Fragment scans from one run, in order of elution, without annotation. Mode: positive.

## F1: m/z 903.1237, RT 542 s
903.1244(100%),900.6415(9%),737.4998(7%),900.2261(6%),901.6206(6%),175.1306(6%),668.4415(6%),901.1422(5%),117.0882(5%),379.1767(5%),
196.1071(5%),447.2932(5%),331.1984(5%),736.5237(4%)

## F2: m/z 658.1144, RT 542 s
658.1080(100%),403.2437(32%),401.2232(31%),108.0870(23%),233.1717(19%),101.0940(15%),325.2159(15%),656.4934(14%),117.0893(14%),89.0568(14%),
655.9420(13%),409.3427(13%),655.5107(12%),81.0316(11%)

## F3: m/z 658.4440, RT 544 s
658.4451(100%),403.2492(41%),402.2492(20%),215.1490(17%),302.2107(14%),224.1307(14%),655.4440(14%),108.0816(13%),105.0678(12%),539.3316(11%),
133.0880(11%),409.2585(11%),201.1042(10%),641.4356(10%)

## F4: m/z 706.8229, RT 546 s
703.5201(100%),101.0951(58%),175.1354(50%),190.9001(34%),457.2719(26%),608.8844(26%),419.2364(25%),695.4562(24%),427.2983(23%),510.8769(23%),
237.1091(22%),324.2171(21%),115.0737(20%),192.1737(20%)

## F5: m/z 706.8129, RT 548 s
706.8083(100%),703.5114(40%),175.1340(19%),195.1492(19%),108.0849(18%),671.4474(17%),704.5176(17%),233.1736(17%),215.1406(15%),291.2161(14%),
339.2482(13%),704.9821(13%),705.1508(12%),703.5875(12%)

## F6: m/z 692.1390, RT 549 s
692.1340(100%),690.4763(38%),190.9044(31%),166.1286(28%),137.1032(27%),689.5005(26%),108.0840(24%),99.0779(19%),657.4415(19%),157.1040(18%),
663.5335(18%),289.2146(17%),293.8666(17%),117.0931(17%)

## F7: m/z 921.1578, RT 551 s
244.1646(100%),563.3721(94%),918.1297(85%),302.2095(77%),917.1294(76%),679.4494(71%),175.1343(70%),331.2117(58%),360.2488(56%),912.6342(52%),
919.6351(51%),117.0902(45%),603.4087(45%),621.4277(43%)

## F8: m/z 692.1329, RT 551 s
692.1332(100%),190.8996(39%),117.0899(26%),336.7155(24%),175.1291(24%),176.1495(20%),224.1799(19%),244.1688(18%),380.7471(17%),412.3647(17%),
267.1648(16%),690.5247(15%),273.1898(15%),689.4832(15%)

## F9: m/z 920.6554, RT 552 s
916.6208(100%),677.9774(86%),389.2521(72%),918.9694(66%),291.2122(61%),331.2128(61%),918.1245(60%),215.1516(56%),244.1616(56%),737.5079(52%),
99.0835(51%),233.1720(50%),677.4272(50%),912.6429(46%)

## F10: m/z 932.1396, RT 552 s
932.1428(100%),929.1673(12%),930.1655(8%),479.9997(7%),237.1068(7%),858.0673(7%),928.2000(7%),233.1793(7%),320.9032(7%),796.6481(7%),
927.6608(7%),265.1320(6%),868.5558(6%),928.4472(6%)

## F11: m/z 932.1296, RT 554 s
929.6954(100%),281.1282(93%),930.1711(87%),363.9090(82%),762.6068(78%),843.3986(78%),927.6580(78%),496.3250(71%),875.5607(69%),205.0839(64%),
501.3803(64%),929.0823(64%),339.1366(62%),448.7193(62%)

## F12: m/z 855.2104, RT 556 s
855.2013(100%),355.0656(37%),372.0968(28%),225.0430(27%),305.8822(18%),371.1015(15%),423.2242(15%),851.5942(15%),853.6416(15%),448.1180(13%),
277.2181(13%),281.0497(13%),485.3423(13%),173.0705(12%)

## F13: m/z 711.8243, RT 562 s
710.1547(100%),283.2637(59%),709.3409(58%),380.4231(43%),653.7914(43%),175.1405(41%),244.1609(41%),167.0880(40%),697.4041(40%),708.5047(39%),
157.1181(38%),356.9438(38%),708.9777(38%),666.4020(36%)

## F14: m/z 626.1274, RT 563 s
623.0323(100%),622.0286(17%),624.0377(13%),541.0084(7%),393.9748(3%),478.9950(3%),287.9486(3%),245.9346(3%),227.9278(3%),476.9986(2%),
289.9426(2%),267.9407(2%),247.9344(2%)

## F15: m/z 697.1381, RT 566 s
697.1414(100%),190.9020(27%),695.2233(24%),166.1274(17%),358.8132(13%),157.1183(11%),137.1076(11%),284.2668(11%),161.1150(10%),463.2951(10%),
443.3501(9%),695.4813(9%),695.5823(9%),621.4066(9%)

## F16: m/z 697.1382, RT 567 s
697.1370(100%),108.0841(21%),695.2288(17%),117.0910(17%),190.8987(16%),231.1372(15%),695.5883(15%),265.1367(14%),283.2780(14%),156.1111(13%),
191.9012(13%),191.9447(13%),250.1725(13%),373.2369(13%)

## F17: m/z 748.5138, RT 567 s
748.5125(100%),745.8351(27%),746.5232(24%),746.0371(19%),175.1340(18%),745.5451(16%),745.4987(16%),273.1863(12%),744.5594(12%),697.1255(11%),
704.7043(11%),389.2397(10%),391.3143(10%),746.1664(10%)

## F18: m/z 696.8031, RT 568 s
696.8038(100%),693.4747(20%),117.0881(16%),279.2135(10%),563.0536(10%),349.2529(10%),123.1205(9%),167.0378(9%),217.0865(9%),389.2517(8%),
234.8322(7%),273.1823(7%),325.2165(7%),191.8981(7%)

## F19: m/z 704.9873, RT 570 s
704.9855(100%),702.5148(36%),703.4849(24%),702.0083(21%),283.2671(20%),701.5153(15%),309.1706(13%),282.1816(11%),293.2182(11%),385.1818(11%),
244.1670(11%),290.1624(10%),294.1961(10%),496.3452(10%)

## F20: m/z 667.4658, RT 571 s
667.4656(100%),665.9545(62%),244.1626(50%),664.4814(38%),175.1310(37%),133.0811(35%),89.0561(32%),117.0915(32%),392.2902(32%),283.2584(30%),
99.0791(29%),390.9337(27%),401.2287(27%),439.2500(27%)

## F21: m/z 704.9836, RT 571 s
704.9853(100%),283.2596(49%),702.8138(25%),117.0916(22%),205.0889(15%),647.4537(15%),500.8546(13%),282.3056(12%),101.0765(12%),424.2730(12%),
268.1245(11%),455.2451(11%),249.1579(11%),404.0374(11%)

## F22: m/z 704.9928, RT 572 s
704.9916(100%),703.0024(19%),409.2667(14%),701.7984(13%),117.0910(12%),284.2663(12%),703.4041(9%),702.0134(9%),223.1114(9%),253.8592(9%),
311.2310(8%),702.4596(8%),517.3478(8%),585.0723(7%)

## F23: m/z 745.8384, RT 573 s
745.8407(100%),660.4560(16%),108.0858(14%),744.2019(13%),554.3457(12%),419.2898(11%),442.3215(10%),302.2016(10%),736.0155(10%),175.1340(10%),
586.9769(10%),687.1133(10%),194.1193(9%),431.2779(9%)

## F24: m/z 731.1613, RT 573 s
731.1611(100%),108.0897(24%),95.0833(15%),316.1454(13%),166.1166(12%),340.2261(11%),489.3059(11%),727.5096(11%),660.4814(11%),101.0550(10%),
727.5616(10%),663.1239(10%),211.0578(10%),215.1516(10%)

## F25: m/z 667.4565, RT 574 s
667.4549(100%),439.2096(17%),665.4776(14%),186.1228(10%),664.4794(9%),665.9559(9%),225.0789(9%),519.1985(8%),80.0677(8%),603.0832(8%),
622.9543(8%),234.8348(8%),380.2437(8%),169.1224(8%)

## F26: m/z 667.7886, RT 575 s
667.7904(100%),665.9611(33%),666.2048(19%),215.1594(13%),625.5687(12%),496.3334(11%),196.1409(11%),99.0813(11%),301.1433(9%),302.2095(9%),
80.9477(8%),447.2901(8%),283.2759(7%),331.2307(7%)

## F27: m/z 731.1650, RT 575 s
731.1591(100%),137.1072(24%),225.1069(15%),338.2089(12%),729.5920(12%),618.4681(12%),420.3127(10%),276.8363(10%),710.8050(10%),272.1858(10%),
727.5022(10%),408.2619(9%),729.4991(9%),177.1133(9%)

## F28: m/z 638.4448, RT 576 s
638.4450(100%),283.2657(15%),108.0863(7%),635.9706(7%),635.3730(6%),294.6805(5%),554.8874(5%),303.1233(5%),167.0671(5%),408.3776(4%),
286.8590(4%),307.1491(4%),367.2661(4%),635.4250(4%)

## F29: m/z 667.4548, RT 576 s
667.4485(100%),665.5267(12%),273.1839(9%),453.7211(9%),662.5006(9%),133.0914(8%),284.8212(8%),234.1805(8%),330.9955(8%),665.3328(8%),
506.2321(7%),647.8771(7%),653.0760(7%),395.2650(7%)

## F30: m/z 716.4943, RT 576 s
716.4926(100%),713.5091(15%),99.0787(15%),380.2457(14%),137.1081(13%),625.9207(12%),545.3687(10%),335.2184(9%),247.8313(9%),338.2240(9%),
507.3241(9%),233.1671(9%),244.1699(9%),525.3752(9%)

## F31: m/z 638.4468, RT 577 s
638.4481(100%),635.9653(7%),636.4797(7%),283.2753(4%),569.3864(4%),627.4648(3%),635.4102(3%),178.9206(3%),284.2661(3%),635.4770(3%),
87.0444(3%),323.2213(2%),428.2671(2%),619.3973(2%)

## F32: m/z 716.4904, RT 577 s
716.4920(100%),177.1187(21%),175.1310(20%),667.7917(18%),541.3865(15%),194.0941(14%),713.5316(14%),621.4189(12%),712.9800(12%),208.9162(12%),
263.1806(12%),714.8400(12%),114.0744(11%),173.0701(11%)

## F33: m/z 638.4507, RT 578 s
638.4476(100%),635.4175(10%),515.3674(8%),283.2605(7%),614.5690(6%),335.1759(5%),496.4274(5%),608.4026(5%),461.2998(5%),549.2257(5%),
635.2665(5%),555.2374(4%),636.4588(4%),201.0937(4%)

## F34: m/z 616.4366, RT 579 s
616.4354(100%),540.0055(97%),245.9353(38%),393.9700(38%),475.9930(35%),269.9373(34%),558.0204(34%),477.9890(26%),267.9456(24%),244.9225(24%),
212.9143(24%),247.9309(24%),229.9213(24%),227.9267(23%)

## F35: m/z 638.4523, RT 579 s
638.4482(100%),635.4299(10%),283.2662(7%),279.0846(6%),419.1655(6%),225.0715(5%),281.1021(5%),592.9667(5%),635.9572(5%),220.1791(5%),
395.2412(5%),636.4756(5%),356.2717(5%),276.1632(5%)

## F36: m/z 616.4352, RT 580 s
616.4324(100%),540.0063(80%),475.9931(53%),290.9282(43%),229.9231(38%),289.9435(36%),558.0153(35%),246.9207(34%),287.9523(33%),311.9497(31%),
245.9369(31%),393.9694(30%),227.9221(27%),477.9894(26%)

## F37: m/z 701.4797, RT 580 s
701.4791(100%),117.0883(23%),175.1314(18%),253.8524(17%),376.3030(14%),273.1864(13%),335.2315(13%),217.1654(12%),279.1990(12%),447.3160(12%),
533.3121(12%),115.0793(11%),437.2830(11%),318.8379(10%)

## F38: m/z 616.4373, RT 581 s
616.4356(100%),540.0083(90%),477.9881(52%),331.9492(49%),269.9355(41%),393.9657(32%),246.9187(31%),289.9430(30%),227.9255(28%),267.9427(27%),
245.9364(27%),287.9489(26%),413.9743(25%),558.0121(25%)

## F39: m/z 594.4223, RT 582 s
594.4174(100%),283.2614(19%),310.3080(12%),342.2394(12%),591.3864(11%),262.0740(10%),592.3978(9%),121.0668(9%),327.3308(8%),515.0025(8%),
98.0583(8%),535.5073(8%),307.1162(7%),309.3165(7%)

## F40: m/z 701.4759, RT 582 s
701.4857(100%),699.5255(16%),254.1782(12%),612.9197(12%),532.3697(12%),533.3237(12%),307.9589(11%),459.2984(11%),213.1048(10%),589.9875(10%),
494.8111(10%),249.1730(9%),331.1905(9%),516.2440(9%)

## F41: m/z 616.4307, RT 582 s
540.0044(100%),558.0197(51%),245.9334(50%),246.9213(48%),477.9937(46%),455.9871(44%),289.9408(44%),413.9769(43%),393.9714(43%),267.9411(39%),
475.9895(34%),371.9646(28%),269.9366(28%),290.9291(27%)

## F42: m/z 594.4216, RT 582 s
594.4215(100%),261.1358(9%),591.2643(9%),285.2692(7%),203.0549(7%),231.0687(7%),327.2034(7%),348.7051(6%),257.9402(6%),467.2391(6%),
527.3141(6%),569.8651(6%),223.1336(6%),283.2622(6%)

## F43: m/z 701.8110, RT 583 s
701.8099(100%),699.4753(18%),157.1245(17%),117.0899(17%),99.0783(15%),325.8815(15%),683.4833(15%),325.2162(13%),383.9303(11%),465.3136(11%),
139.0885(11%),309.8470(11%),350.2404(11%),474.3087(11%)

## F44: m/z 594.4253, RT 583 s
594.4188(100%),551.0310(23%),347.1485(15%),190.9068(15%),291.0941(15%),136.0736(14%),146.9848(14%),492.4392(14%),591.6450(14%),545.9741(13%),
148.0431(12%),249.0705(12%),259.0701(12%),283.2642(12%)

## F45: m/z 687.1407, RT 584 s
687.1376(100%),685.4386(23%),311.1455(14%),291.2116(12%),117.0887(12%),307.7169(11%),403.2361(11%),177.1259(10%),685.4787(10%),652.2279(9%),
175.1336(9%),267.1829(9%),684.4418(9%),649.4335(9%)

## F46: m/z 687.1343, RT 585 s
687.1401(100%),685.4510(16%),244.1674(10%),108.0893(10%),175.1297(10%),272.1751(10%),685.3481(8%),684.4520(7%),403.2335(7%),564.3912(7%),
215.1459(7%),291.2105(7%),683.5305(7%),443.2306(6%)

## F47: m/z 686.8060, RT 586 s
686.8014(100%),496.3224(13%),670.4713(10%),190.9018(9%),554.3708(8%),159.1354(7%),385.2955(7%),421.9250(7%),403.2450(6%),622.4494(6%),
293.8730(6%),475.2897(6%),448.3115(6%),117.0894(6%)

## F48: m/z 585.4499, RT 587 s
585.4520(100%),558.0222(25%),80.9491(12%),248.8591(12%),310.3169(11%),118.0881(11%),394.0458(11%),371.0470(11%),583.4207(11%),416.2609(10%),
240.1742(10%),147.1183(9%),419.3254(9%),132.9860(9%)

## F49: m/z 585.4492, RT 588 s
585.4468(100%),558.0125(13%),529.3750(8%),559.0212(6%),353.2039(5%),303.1710(5%),329.0410(5%),558.1161(5%),460.0052(4%),184.8865(4%),
475.9782(4%),495.2944(4%),351.9746(4%),281.9658(3%)

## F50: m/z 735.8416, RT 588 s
735.8336(100%),733.5014(48%),195.8010(16%),734.0120(14%),562.2631(13%),281.8562(12%),378.9258(12%),261.0091(11%),505.7409(11%),621.4642(11%),
215.1354(11%),453.7961(11%),601.0306(11%),173.0795(11%)

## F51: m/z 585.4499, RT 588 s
585.4487(100%),558.0154(6%),583.3575(6%),529.3903(5%),530.3906(4%),478.9778(4%),583.4080(4%),137.0563(4%),475.9882(4%),486.3742(3%),
582.5101(3%),333.1693(3%),310.1356(3%),433.1479(3%)

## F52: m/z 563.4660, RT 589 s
237.1129(100%),209.1151(58%),507.3976(42%),563.4685(37%),293.1746(36%),561.3966(25%),219.1015(24%),508.4060(18%),238.1148(15%),181.0478(15%),
561.2632(12%),154.0559(11%),193.7749(11%),210.1212(10%)

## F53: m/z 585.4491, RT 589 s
585.4510(100%),558.0183(9%),217.1051(3%),510.8340(3%),530.3942(3%),272.1505(2%),307.0371(2%),285.1480(2%),564.5612(2%),156.1078(2%),
177.0890(2%),190.9014(2%),529.3533(2%),410.2766(2%)

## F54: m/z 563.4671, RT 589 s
209.1184(100%),237.1126(64%),293.1746(53%),561.4016(28%),238.1129(18%),508.4059(15%),210.1203(14%),294.1653(14%),507.3954(11%),226.0830(9%),
267.1891(9%),141.1028(8%),310.1870(8%),465.9892(8%)

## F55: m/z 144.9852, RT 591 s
121.9660(100%),131.9619(72%),144.9819(48%),123.9650(8%),133.9564(6%),116.9710(3%),108.0763(3%),103.9548(3%),117.9737(2%)

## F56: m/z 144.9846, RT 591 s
121.9658(100%),131.9601(53%),144.9816(32%),114.9550(3%),122.9687(3%)

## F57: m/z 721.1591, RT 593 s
721.1608(100%),117.0897(53%),718.6978(31%),223.1036(30%),718.8428(27%),495.4413(26%),233.1661(25%),321.2136(25%),115.0741(24%),535.3472(23%),
679.4484(20%),195.1471(19%),264.9868(19%),671.1797(19%)

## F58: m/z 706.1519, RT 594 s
706.1502(100%),217.1114(26%),703.4797(19%),185.1183(17%),380.2580(15%),117.0885(14%),537.3752(14%),598.7171(13%),650.6000(13%),306.2186(12%),
704.1509(12%),99.0809(12%),604.4902(12%),279.2067(12%)

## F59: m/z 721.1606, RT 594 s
721.1575(100%),157.1119(11%),718.9993(10%),718.5025(8%),81.0291(8%),302.2025(7%),224.1729(7%),447.8382(7%),719.5361(7%),325.2245(6%),
117.0963(6%),365.7458(6%),274.1765(5%),477.2589(5%)

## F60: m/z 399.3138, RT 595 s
399.3087(100%),115.9631(13%),397.2877(12%),117.9582(10%),357.9938(10%),350.9579(8%),288.9387(7%),353.9465(7%),254.9487(6%),367.9927(6%),
349.9895(6%),131.0891(6%),267.1176(5%),328.0205(5%)

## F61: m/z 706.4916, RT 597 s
532.3599(100%),554.8740(100%),322.2118(87%),704.5040(83%),532.7035(76%),703.8350(76%),380.2405(74%),137.1119(72%),531.8497(72%),447.3092(70%),
467.8204(70%),481.2747(70%),437.7648(69%),291.1709(67%)

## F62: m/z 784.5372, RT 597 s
784.5403(100%),782.5459(18%),781.3470(12%),782.8629(11%),409.2939(9%),782.0387(9%),235.1696(8%),777.2102(8%),779.2167(8%),101.0960(8%),
353.2293(7%),604.9042(7%),744.4871(7%),233.1781(7%)

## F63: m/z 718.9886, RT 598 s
717.4727(100%),477.6573(56%),87.0425(49%),674.6959(47%),716.6511(46%),716.0225(44%),715.6188(42%),605.3863(40%),215.1518(38%),716.5568(38%),
176.7863(36%),177.1058(33%),549.1373(33%),268.8216(31%)

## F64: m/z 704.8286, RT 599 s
701.5245(100%),367.2522(93%),123.0441(87%),700.4725(85%),392.6638(80%),392.9956(80%),325.2235(76%),180.1277(74%),474.9620(70%),701.4523(63%),
197.1121(61%),473.9887(59%),702.0023(59%),195.8086(57%)

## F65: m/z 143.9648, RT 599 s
121.9663(100%),131.9600(74%),123.9949(4%)

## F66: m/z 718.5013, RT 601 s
718.4978(100%),715.1500(38%),341.1893(21%),716.1633(21%),495.2497(21%),701.0681(19%),323.2107(18%),333.1932(18%),607.4058(18%),215.0235(16%),
267.8431(16%),635.4302(16%),217.0459(16%),561.3840(16%)

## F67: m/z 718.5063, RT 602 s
718.5065(100%),716.1498(36%),663.4547(26%),715.3256(22%),716.0114(21%),123.0411(20%),678.9772(19%),465.2990(19%),677.0170(18%),690.5086(18%),
561.4271(18%),467.3295(17%),716.7300(17%),655.6011(16%)

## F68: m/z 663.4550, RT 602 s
663.4572(100%),439.2061(44%),551.3229(43%),495.2669(43%),607.3934(36%),383.1404(31%),496.2702(26%),608.3939(25%),327.0834(18%),552.3315(13%),
440.1943(11%),661.4788(10%),267.1195(9%),195.8071(8%)

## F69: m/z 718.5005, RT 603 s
718.5002(100%),439.2001(34%),551.3216(31%),715.4904(31%),496.2668(31%),663.4438(31%),607.4000(30%),495.2596(17%),715.8956(17%),383.1782(16%),
715.5924(15%),565.0305(14%),91.0590(14%),513.3295(14%)

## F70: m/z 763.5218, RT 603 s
101.0709(100%),763.5216(15%),217.1006(9%),590.9040(9%),327.0787(9%),402.2896(9%),706.4908(8%),728.5006(8%),375.0339(8%),564.2986(8%),
291.8643(8%),627.9144(8%),706.8257(8%),760.5289(8%)

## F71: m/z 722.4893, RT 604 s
685.4353(100%),686.4391(25%),663.4571(22%),607.3938(14%),495.2643(13%),720.8274(13%),664.4564(12%),551.3270(8%),439.2033(8%),496.2706(7%),
687.4506(4%),552.3309(3%),608.3945(3%),383.1386(3%)

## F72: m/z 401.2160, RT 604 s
399.3088(100%),352.6788(63%),353.6797(30%),353.1823(22%),278.0864(12%),389.7074(11%),360.2052(11%),336.9828(10%),340.9947(6%),369.0047(6%),
354.1875(6%),391.7150(6%),222.0171(6%),137.0575(6%)

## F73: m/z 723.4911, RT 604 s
685.4355(100%),686.4379(32%),663.4543(11%),551.3321(8%),607.3919(7%),664.4568(6%),439.2056(6%),495.2678(6%),687.4505(5%),383.1407(3%),
721.1548(3%),608.3939(3%),721.4943(3%),552.3331(2%)

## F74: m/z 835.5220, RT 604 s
173.0782(100%),174.0826(12%),832.8959(12%),833.2388(10%),833.5717(7%),685.4175(4%),754.5334(3%),832.5761(3%),833.6512(3%),680.2361(3%),
765.7781(3%),171.0597(3%),721.1644(3%),826.5137(3%)

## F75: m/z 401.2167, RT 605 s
399.3100(100%),353.1792(31%),352.6802(30%),354.1779(13%),399.1519(10%),353.6735(10%),361.6859(8%),377.9981(7%),391.2028(7%),159.9539(7%),
190.9012(7%),255.0703(7%),278.0862(6%),351.9524(6%)

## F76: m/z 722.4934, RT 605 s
685.4360(100%),686.4425(24%),663.4564(17%),607.3930(12%),495.2642(11%),551.3262(8%),439.2047(8%),664.4597(8%),552.3351(7%),720.8290(7%),
719.0000(5%),383.1376(5%),608.3947(4%),719.5028(4%)

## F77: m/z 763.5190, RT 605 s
101.0703(100%),706.1520(21%),102.0647(13%),293.6978(12%),733.2954(12%),706.0998(9%),253.8311(9%),430.5000(8%),371.2480(8%),695.4332(8%),
340.8853(8%),387.1478(7%),461.5515(7%),669.4889(7%)

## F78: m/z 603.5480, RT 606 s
603.5408(100%),601.9271(12%),158.9649(8%),583.8994(8%),340.2030(8%),193.0791(7%),157.0169(7%),601.2933(7%),601.4312(6%),199.9631(6%),
115.0729(6%),585.5363(6%),283.2807(6%),433.1471(6%)

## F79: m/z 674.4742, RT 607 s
674.4708(100%),99.0788(23%),583.3964(22%),671.2794(18%),329.1406(14%),140.1091(14%),311.2978(13%),672.5122(12%),672.7856(12%),210.1207(11%),
211.1018(11%),393.9643(11%),495.2745(11%),631.0453(11%)

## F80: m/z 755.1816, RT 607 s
755.1793(100%),710.5048(31%),415.2819(26%),753.4871(24%),745.0989(24%),709.4813(23%),753.2197(22%),752.9847(19%),752.5089(18%),461.2409(17%),
442.9602(17%),99.0815(16%),107.9673(16%),233.0774(16%)

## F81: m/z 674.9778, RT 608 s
674.9811(100%),672.0060(24%),117.0901(19%),673.4694(16%),462.8811(14%),473.9695(14%),205.0824(14%),358.2315(14%),272.1219(13%),425.2056(13%),
671.6108(13%),439.9749(12%),540.2535(12%),265.1382(11%)

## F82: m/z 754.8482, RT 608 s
754.8477(100%),751.5228(18%),751.7408(16%),753.1924(16%),751.3497(14%),546.3535(13%),723.4973(13%),696.4720(12%),716.7189(11%),189.1067(10%),
709.9873(10%),248.8576(10%),753.3234(10%),251.1462(9%)

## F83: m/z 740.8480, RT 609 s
740.8478(100%),738.5040(24%),611.9308(18%),739.3409(16%),227.8224(15%),737.4925(15%),247.1595(15%),267.1519(14%),325.1264(14%),652.4149(14%),
180.0719(13%),302.7247(13%),410.2563(12%),166.1258(12%)

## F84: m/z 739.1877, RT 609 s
320.8831(100%),735.5173(76%),737.5026(74%),505.3289(62%),417.2871(60%),341.1819(55%),396.3515(52%),652.4497(52%),201.0399(50%),735.9196(50%),
736.4147(48%),204.9993(47%),610.9934(47%),736.8372(47%)

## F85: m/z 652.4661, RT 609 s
652.4641(100%),649.9896(15%),293.0904(8%),650.4740(7%),649.1907(6%),189.1221(6%),263.2522(6%),419.3325(6%),509.9709(6%),137.1023(5%),
384.8051(5%),648.9543(5%),649.4509(5%),185.0745(5%)

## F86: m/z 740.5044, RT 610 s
740.5085(100%),381.1707(25%),737.5274(21%),321.8838(19%),697.3995(18%),195.8036(17%),474.9820(17%),514.3607(16%),640.7462(16%),591.2438(16%),
325.1437(15%),286.8260(15%),495.0072(15%),202.1682(14%)

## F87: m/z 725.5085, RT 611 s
725.4982(100%),685.4346(83%),686.4346(49%),687.4266(17%),706.5870(14%),334.1887(11%),349.2656(11%),723.4309(11%),383.1363(10%),551.3165(10%),
499.3421(10%),320.1250(10%),337.2392(10%),493.0263(9%)

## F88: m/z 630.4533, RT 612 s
630.4482(100%),627.2670(14%),326.1436(12%),485.3177(11%),594.9246(10%),343.1143(10%),277.2226(9%),347.0277(9%),609.1084(9%),627.5033(9%),
628.4404(9%),467.0756(8%),293.0900(8%),368.9465(8%)

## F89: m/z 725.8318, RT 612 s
725.8278(100%),685.4452(59%),686.4443(22%),211.0907(17%),293.1942(16%),503.2955(14%),177.0400(13%),447.1052(13%),642.9385(12%),709.7756(12%),
467.2670(11%),555.4138(11%),613.7920(11%),179.0602(11%)

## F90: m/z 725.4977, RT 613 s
685.4346(100%),725.4974(91%),686.4481(48%),723.4916(31%),679.4597(14%),721.4864(13%),680.9286(12%),186.1273(11%),723.5628(11%),496.2431(11%),
654.6485(11%),723.7457(11%),157.1197(10%),165.0612(10%)

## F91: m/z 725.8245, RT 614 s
725.8284(100%),685.4365(39%),686.4423(36%),108.0877(16%),175.1340(15%),171.7912(10%),355.4327(8%),371.2416(8%),447.2950(8%),505.3336(8%),
724.0052(8%),688.4378(8%),117.0897(7%),205.0830(7%)
